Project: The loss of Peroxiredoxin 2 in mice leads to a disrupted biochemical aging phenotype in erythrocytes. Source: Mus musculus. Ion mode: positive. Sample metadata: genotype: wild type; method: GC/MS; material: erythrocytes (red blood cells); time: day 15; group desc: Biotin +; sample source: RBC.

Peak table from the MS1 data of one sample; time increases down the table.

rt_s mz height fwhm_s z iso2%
406 249.1 9.5e4 2 - -
406 300.1 8.9e4 2 - -
406 301.2 7.2e4 1 - -
406 145.5 6.8e4 2 - -
406 59.1 1.2e5 3 - -
406 188.2 8.3e4 3 - -
406 56.2 7.7e4 3 - -
406 185.3 7.3e4 1 - -
406 170.2 6.8e4 2 1 -
407 70.1 2.2e5 2 - -
407 186.2 2.1e5 1 - -
407 145.1 1.1e5 1 - -
407 117.0 8.4e4 2 - -
407 116.2 8.1e4 3 - -
407 160.2 8.0e4 1 1 -
407 101.9 6.8e4 1 - -
408 192.0 8.2e4 3 - -
408 193.2 6.3e4 2 - -
409 131.1 8.9e4 1 - -
409 86.1 8.5e4 2 - -
409 299.0 7.7e4 2 - -
410 146.6 1.3e5 2 - -
410 281.2 1.3e5 1 - -
410 245.1 8.7e4 1 - -
411 192.2 8.8e4 2 - -
411 205.1 6.4e4 2 - -
411 191.1 9.3e4 2 - -
412 221.1 1.1e5 2 - -
412 76.0 1.2e5 2 - -
412 146.1 6.7e4 2 - -
412 144.2 1.3e5 1 - -
413 299.1 1.2e5 1 - -
413 191.4 6.1e4 2 - -
414 132.0 1.6e5 1 - -
414 115.1 8.9e4 2 - -
414 201.6 7.9e4 1 - -
414 221.2 6.7e4 2 - -
414 282.1 6.6e4 2 - -
414 278.2 2.9e5 1 1 -
414 133.1 2.3e5 2 - -
